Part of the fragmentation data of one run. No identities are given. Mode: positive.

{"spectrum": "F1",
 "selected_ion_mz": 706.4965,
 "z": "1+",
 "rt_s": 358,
 "peakList": {"327.0777": 103, "383.1408": 277, "384.1440": 51, "439.2033": 539, "440.2065": 118, "495.2659": 999, "496.2690": 246, "497.2725": 31, "551.3284": 519, "552.3317": 146, "607.3912": 525, "608.3947": 173, "663.4539": 373, "664.4575": 112}}

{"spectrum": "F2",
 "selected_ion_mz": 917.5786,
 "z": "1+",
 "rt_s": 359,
 "peakList": {"479.2448": 71, "480.2492": 34, "493.2595": 43, "503.2449": 34, "537.2496": 56, "547.2346": 43, "551.2653": 999, "552.2700": 622, "553.2745": 132, "579.2606": 69, "607.2542": 45, "621.2714": 132, "622.2740": 61, "639.2817": 272, "640.2849": 114, "830.5711": 38, "917.5806": 116}}

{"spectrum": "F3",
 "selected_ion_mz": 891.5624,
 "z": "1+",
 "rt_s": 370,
 "peakList": {"423.2181": 999, "424.2221": 413, "465.2283": 79, "481.2235": 128, "483.2419": 145, "484.2471": 93, "495.2393": 256, "496.2473": 246, "497.2332": 91, "509.2299": 167, "510.2319": 101, "511.2334": 110, "525.2479": 101, "527.2648": 205, "528.2656": 83, "539.2415": 703, "568.2679": 113, "569.2646": 327, "570.2596": 414, "571.2548": 845, "572.2584": 287, "612.2579": 794, "613.2640": 873, "614.2682": 278, "615.2654": 93, "849.5544": 101, "850.5567": 79, "891.5623": 151}}

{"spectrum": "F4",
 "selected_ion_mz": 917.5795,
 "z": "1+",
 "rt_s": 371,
 "peakList": {"465.2305": 122, "479.2471": 98, "503.2442": 344, "504.2484": 108, "521.2638": 92, "537.2519": 103, "547.2319": 77, "551.2653": 832, "552.2700": 553, "553.2740": 154, "565.2449": 312, "566.2473": 128, "571.2565": 177, "579.2614": 376, "580.2663": 179, "581.2396": 999, "599.2501": 541, "607.2542": 169, "608.2581": 79, "621.2721": 360, "622.2744": 170, "638.2733": 95, "639.2819": 781, "640.2859": 373, "641.2708": 106, "859.5371": 486, "877.5479": 202, "917.5779": 372}}

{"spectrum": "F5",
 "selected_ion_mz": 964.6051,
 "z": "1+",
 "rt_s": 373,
 "peakList": {"253.1732": 35, "511.2430": 87, "515.2739": 74, "539.2378": 71, "543.2668": 36, "553.2476": 50, "567.2354": 94, "571.2558": 172, "572.2685": 85, "581.1570": 36, "581.2398": 999, "582.2441": 386, "583.2587": 81, "599.2496": 683, "600.2523": 290, "641.2719": 69, "859.5358": 428, "860.5433": 286, "861.5530": 34, "877.5488": 197, "878.5535": 172, "919.5669": 35, "920.5746": 38}}

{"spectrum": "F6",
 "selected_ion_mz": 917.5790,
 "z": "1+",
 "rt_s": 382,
 "peakList": {"465.2285": 298, "466.2309": 95, "477.2685": 53, "479.2444": 76, "480.2514": 119, "503.2442": 675, "504.2470": 249, "521.2549": 246, "522.2579": 92, "537.2526": 55, "547.2303": 74, "551.2649": 222, "552.2714": 276, "553.2765": 91, "565.2443": 728, "566.2477": 275, "579.2605": 739, "580.2648": 377, "581.2682": 109, "607.2542": 207, "608.2581": 72, "621.2739": 63, "639.2816": 999, "640.2849": 439, "641.2913": 94, "885.5445": 64, "886.5507": 58, "917.5775": 488}}

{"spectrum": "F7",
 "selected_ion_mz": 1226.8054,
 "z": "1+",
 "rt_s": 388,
 "peakList": {"203.1066": 136, "219.1745": 77, "259.1690": 999, "260.1723": 163}}

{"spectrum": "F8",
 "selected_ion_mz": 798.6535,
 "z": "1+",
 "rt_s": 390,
 "peakList": {"81.0702": 41, "87.0443": 31, "93.0700": 43, "94.0652": 45, "95.0855": 42, "102.0678": 55, "107.0856": 38, "109.1014": 32, "117.0912": 54, "121.1014": 59, "124.0809": 36, "133.1013": 32, "135.1170": 30, "146.0942": 37, "168.1076": 33, "245.2261": 41, "250.2529": 66, "262.2528": 999, "263.2563": 211, "280.2632": 85, "600.5728": 152, "601.5753": 69, "602.5866": 32, "618.5829": 60, "619.5901": 34}}

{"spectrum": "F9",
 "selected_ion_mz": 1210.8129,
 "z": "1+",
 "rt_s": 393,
 "peakList": {"203.1068": 172, "219.1747": 46, "259.1692": 999, "260.1725": 168}}

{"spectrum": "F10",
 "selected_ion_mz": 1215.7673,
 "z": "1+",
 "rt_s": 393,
 "peakList": {"203.1083": 140, "204.1121": 48, "219.1747": 953, "220.1811": 178, "221.0951": 45, "221.1210": 37, "259.1732": 587, "260.1725": 531, "261.1792": 229, "262.1805": 68, "301.1829": 162, "369.2112": 206, "370.2145": 60, "400.9231": 42, "427.2507": 88, "430.0802": 40, "598.1847": 41, "631.4015": 69, "937.5905": 58, "1046.2493": 50, "1179.1127": 48, "1215.7661": 999}}

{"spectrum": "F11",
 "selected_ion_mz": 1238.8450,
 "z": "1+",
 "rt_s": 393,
 "peakList": {"203.1096": 170, "219.1775": 69, "259.1445": 46, "259.1692": 999, "260.1724": 240}}

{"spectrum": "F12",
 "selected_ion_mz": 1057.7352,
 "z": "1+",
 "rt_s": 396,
 "peakList": {"79.0555": 119, "81.0711": 172, "83.0868": 41, "91.0555": 67, "93.0713": 182, "95.0869": 171, "105.0715": 61, "107.0872": 98, "109.1029": 92, "119.0875": 57, "121.1031": 100, "123.1187": 34, "131.0877": 36, "133.1033": 56, "135.1190": 67, "147.1195": 31, "149.1355": 29, "159.1192": 29, "335.2642": 32, "447.3578": 31, "503.2982": 70, "575.5032": 159, "576.5071": 150, "577.5250": 40, "779.5073": 451, "780.5104": 242, "781.5135": 53, "1057.7322": 999}}

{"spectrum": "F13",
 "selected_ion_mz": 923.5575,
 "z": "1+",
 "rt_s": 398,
 "peakList": {"117.0921": 31, "124.0818": 32, "355.0758": 36, "497.1906": 79, "537.1496": 36, "537.2261": 999, "538.2307": 411, "539.2447": 65, "551.2161": 77, "556.1948": 376, "569.2356": 35, "581.2296": 72, "582.2229": 40, "595.2097": 96, "613.2503": 81, "629.2249": 283, "645.2444": 738, "646.2633": 244, "647.2570": 38, "923.5543": 368}}

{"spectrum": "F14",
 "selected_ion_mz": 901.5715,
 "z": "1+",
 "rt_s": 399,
 "peakList": {"485.2354": 90, "499.2148": 95, "503.2491": 129, "515.2457": 129, "517.2232": 241, "518.2271": 101, "529.2247": 115, "531.2404": 439, "532.2438": 169, "535.2367": 97, "545.2187": 459, "546.2221": 179, "559.2344": 192, "563.2693": 568, "564.2733": 227, "565.2681": 99, "573.2142": 118, "591.2618": 722, "592.2654": 312, "605.2405": 476, "606.2443": 243, "607.2557": 87, "622.2762": 112, "623.2753": 999, "624.2764": 429, "625.2890": 151, "873.5546": 75, "901.5815": 193}}

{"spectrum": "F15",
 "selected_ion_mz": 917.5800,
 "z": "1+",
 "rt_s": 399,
 "peakList": {"465.2289": 311, "479.2444": 131, "480.2511": 149, "491.2031": 96, "503.2444": 999, "504.2477": 395, "521.2548": 339, "522.2586": 137, "547.2335": 223, "548.2380": 108, "552.2729": 339, "553.2764": 135, "561.2501": 169, "565.2448": 731, "566.2488": 271, "579.2608": 762, "580.2651": 395, "589.2449": 135, "606.2478": 146, "607.2552": 412, "608.2578": 154, "621.2714": 452, "622.2741": 205, "639.2817": 934, "640.2849": 390, "885.5529": 364, "886.5569": 267, "917.5786": 376}}

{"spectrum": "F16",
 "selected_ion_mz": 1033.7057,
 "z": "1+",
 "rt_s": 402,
 "peakList": {"81.0710": 145, "93.0706": 44, "95.0858": 145, "97.1025": 30, "109.1025": 69, "134.9819": 999, "347.2196": 292, "348.2300": 71, "453.2439": 56, "459.2210": 55, "575.5048": 133, "576.5182": 64, "597.4856": 754, "598.4889": 399, "599.5021": 52, "709.4796": 580, "710.4807": 251, "711.4916": 42}}

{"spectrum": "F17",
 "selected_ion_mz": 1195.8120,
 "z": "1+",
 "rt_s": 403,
 "peakList": {"83.0501": 94, "107.0491": 163, "149.0614": 82, "163.1120": 505, "164.1170": 43, "187.1142": 31, "205.1223": 185, "219.1747": 999, "220.1814": 242, "261.1884": 87, "471.2447": 40, "563.2296": 158, "564.2405": 104, "619.2903": 404, "620.2901": 240, "675.3542": 165, "676.3580": 147, "731.4161": 196, "732.4287": 87, "733.4272": 48, "785.3553": 146, "786.3732": 93, "787.4915": 84, "788.4924": 38, "1195.8160": 32}}

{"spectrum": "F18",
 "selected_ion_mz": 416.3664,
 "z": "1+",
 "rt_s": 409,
 "peakList": {"150.0676": 236, "151.0755": 999, "152.0802": 131, "164.0833": 49, "177.0910": 59, "191.1067": 296, "192.1103": 44, "416.3650": 692}}

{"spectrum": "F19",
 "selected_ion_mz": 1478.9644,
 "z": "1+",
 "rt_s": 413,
 "peakList": {"459.2178": 90, "460.2240": 74, "461.2326": 54, "492.2592": 33, "519.2382": 40, "533.2548": 865, "534.2570": 405, "535.2622": 68, "592.2680": 290, "593.2753": 999, "594.2787": 453, "595.2810": 69, "871.5737": 579, "872.5767": 550, "873.5809": 166}}

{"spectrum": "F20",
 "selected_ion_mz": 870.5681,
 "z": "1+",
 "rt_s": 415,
 "peakList": {"459.2171": 108, "460.2241": 76, "461.2314": 67, "519.2378": 39, "533.2543": 979, "534.2574": 180, "592.2678": 356, "593.2754": 999, "594.2786": 190}}

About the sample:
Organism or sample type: Zea mays
MS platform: Q-Exactive
Preparation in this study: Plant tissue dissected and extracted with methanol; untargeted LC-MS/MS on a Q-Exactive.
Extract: methanol
Material: corn plant tissue
Treatment: untreated control
Study: Corn-Bacillus Interaction V
Keywords: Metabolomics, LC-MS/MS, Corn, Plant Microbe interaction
